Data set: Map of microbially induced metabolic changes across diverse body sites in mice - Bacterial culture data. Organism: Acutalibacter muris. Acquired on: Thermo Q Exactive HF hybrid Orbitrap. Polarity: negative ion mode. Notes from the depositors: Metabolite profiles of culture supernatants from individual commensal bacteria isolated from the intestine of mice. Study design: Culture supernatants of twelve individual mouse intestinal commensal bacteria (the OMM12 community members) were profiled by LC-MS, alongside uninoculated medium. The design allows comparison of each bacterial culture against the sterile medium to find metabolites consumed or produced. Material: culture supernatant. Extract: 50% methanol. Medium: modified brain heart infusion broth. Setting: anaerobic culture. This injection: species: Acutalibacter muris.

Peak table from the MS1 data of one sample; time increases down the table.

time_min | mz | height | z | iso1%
3.67 | 373.171 | 1.7e4 | - | -
3.67 | 200.069 | 1.7e4 | - | -
3.67 | 241.079 | 1.6e4 | - | -
3.67 | 422.116 | 1.2e4 | - | -
3.67 | 235.048 | 1.1e4 | - | -
3.68 | 267.059 | 9.9e4 | 1 | 8
3.68 | 94.004 | 8.3e4 | - | -
3.68 | 379.134 | 6.1e4 | 1 | 18
3.68 | 298.996 | 3.0e4 | - | -
3.68 | 258.108 | 2.9e4 | - | -
3.68 | 284.087 | 2.4e4 | - | -
3.68 | 257.030 | 1.7e4 | - | -
3.68 | 353.155 | 1.4e4 | - | -
3.68 | 100.952 | 1.3e4 | - | -
3.68 | 311.085 | 1.2e4 | - | -
3.70 | 306.069 | 2.8e4 | - | -
3.71 | 155.034 | 7.1e4 | 1 | 6
3.71 | 236.092 | 7.1e4 | 1 | 9
3.71 | 250.950 | 7.1e4 | 1 | 5
3.71 | 236.041 | 3.9e4 | 1 | 13
3.71 | 152.022 | 3.2e4 | - | -
3.71 | 224.055 | 2.3e4 | - | -
3.71 | 219.012 | 2.3e4 | - | -
3.71 | 296.955 | 2.0e4 | - | -
3.71 | 173.007 | 1.8e4 | - | -
3.71 | 138.055 | 1.7e4 | - | -
3.71 | 196.072 | 1.3e4 | - | -
3.71 | 337.958 | 1.2e4 | - | -
3.72 | 231.043 | 1.4e4 | - | -
3.73 | 306.093 | 4.5e4 | 1 | 10
3.73 | 108.020 | 1.3e4 | - | -
3.76 | 162.022 | 2.2e4 | - | -
3.76 | 469.779 | 1.3e4 | - | -
3.77 | 116.035 | 7.9e4 | - | -
3.77 | 225.914 | 4.0e4 | - | -
3.77 | 267.856 | 3.7e4 | - | -
3.77 | 367.149 | 1.2e4 | - | -
3.77 | 292.923 | 1.1e4 | - | -
3.77 | 317.124 | 1.1e4 | - | -
3.78 | 176.874 | 4.1e4 | - | -
